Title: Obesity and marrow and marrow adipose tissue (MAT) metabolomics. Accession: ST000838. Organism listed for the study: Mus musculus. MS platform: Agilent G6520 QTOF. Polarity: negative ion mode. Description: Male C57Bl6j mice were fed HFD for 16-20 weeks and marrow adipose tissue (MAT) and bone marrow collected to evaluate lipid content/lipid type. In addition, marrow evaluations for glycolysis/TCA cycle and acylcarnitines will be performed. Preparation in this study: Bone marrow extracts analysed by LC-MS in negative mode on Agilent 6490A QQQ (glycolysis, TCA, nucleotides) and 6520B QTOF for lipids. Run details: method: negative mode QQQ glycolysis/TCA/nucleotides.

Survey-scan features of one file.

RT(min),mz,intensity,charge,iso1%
13.18,343.105,7.9e2,-,-
13.18,617.350,7.6e2,-,-
13.20,663.352,1.3e3,-,-
13.20,198.958,1.0e3,-,-
13.21,473.268,1.2e3,-,-
13.23,471.261,1.5e3,-,-
13.23,545.287,1.3e3,-,-
13.23,119.019,1.1e3,-,-
13.23,623.320,1.1e3,-,-
13.23,257.933,1.0e3,-,-
13.23,447.255,9.6e2,-,-
13.23,297.032,9.2e2,-,-
13.23,359.115,9.0e2,-,-
13.23,328.021,8.7e2,-,-
13.23,337.904,8.4e2,-,-
13.23,348.099,7.8e2,-,-
13.23,225.049,7.6e2,-,-
13.25,530.303,1.5e3,-,-
13.25,516.275,1.1e3,-,-
13.25,499.277,9.5e2,-,-
13.25,275.108,9.3e2,-,-
13.25,141.019,7.5e2,-,-
13.25,370.876,7.5e2,-,-
13.26,252.980,9.1e2,-,-
13.26,418.230,7.7e2,-,-
13.28,390.133,1.6e3,-,-
13.28,346.096,1.4e3,-,-
13.28,419.213,1.2e3,-,-
13.28,729.362,1.0e3,1,39
13.28,332.918,9.1e2,-,-
13.28,196.998,7.7e2,-,-
13.30,270.901,1.0e3,-,-
13.30,459.213,7.9e2,-,-
13.30,691.361,7.7e2,-,-
13.31,460.242,1.2e3,-,-
13.31,180.994,1.0e3,-,-
13.31,330.088,9.9e2,-,-
13.31,407.280,8.6e2,-,-
13.33,201.806,9.2e2,-,-
13.33,259.924,8.3e2,-,-
13.33,328.027,7.6e2,-,-
13.33,476.254,7.5e2,-,-
13.35,360.144,1.5e3,-,-
13.35,623.326,9.7e2,-,-
13.35,433.183,9.1e2,-,-
13.35,484.245,9.1e2,-,-
13.35,235.924,8.5e2,-,-
13.35,518.277,8.2e2,-,-
13.36,473.257,1.3e3,-,-
13.38,460.235,1.2e3,-,-
13.38,544.299,9.4e2,-,-
13.40,519.272,8.1e2,-,-
13.40,311.182,7.6e2,-,-
13.43,195.035,1.5e3,-,-
13.43,415.182,1.3e3,-,-
13.43,330.977,1.2e3,-,-
13.43,374.151,1.0e3,-,-
13.43,263.059,9.3e2,-,-
13.43,318.085,8.6e2,-,-
13.43,664.344,8.0e2,-,-
13.45,289.098,1.0e3,-,-
13.46,671.339,1.2e3,-,-
13.46,545.293,1.2e3,-,-
13.46,511.283,7.8e2,-,-
13.48,532.301,8.4e2,-,-
13.48,418.225,8.4e2,-,-
13.48,195.908,8.0e2,-,-
13.48,280.986,7.6e2,-,-
13.50,605.355,8.8e2,-,-
13.50,528.284,8.7e2,-,-
13.50,333.114,8.7e2,-,-
13.50,475.270,8.4e2,-,-
13.50,468.248,7.7e2,-,-
13.53,531.293,1.6e3,-,-
13.53,272.887,9.1e2,-,-
13.53,484.242,8.9e2,-,-
13.54,132.874,1.4e3,-,-
13.54,505.279,1.4e3,-,-
13.54,417.187,9.6e2,-,-
13.54,293.894,8.0e2,-,-
13.54,416.151,7.9e2,-,-
13.54,401.202,7.7e2,-,-
13.56,421.228,8.5e2,-,-
13.56,291.099,8.1e2,-,-
13.58,346.097,1.3e3,-,-
13.58,380.980,1.0e3,-,-
13.58,328.021,7.5e2,-,-
13.59,253.021,1.6e3,-,-
13.59,431.185,1.3e3,-,-
13.59,519.279,9.4e2,-,-
13.59,281.251,8.0e2,-,-
13.61,473.262,1.4e3,-,-
13.61,543.292,1.3e3,-,-
13.61,374.146,1.0e3,-,-
13.63,516.281,1.1e3,-,-
13.63,753.383,9.5e2,-,-
13.63,391.126,8.7e2,-,-
13.64,290.073,8.8e2,-,-
13.66,257.930,1.5e3,-,-
13.66,367.071,1.5e3,-,-
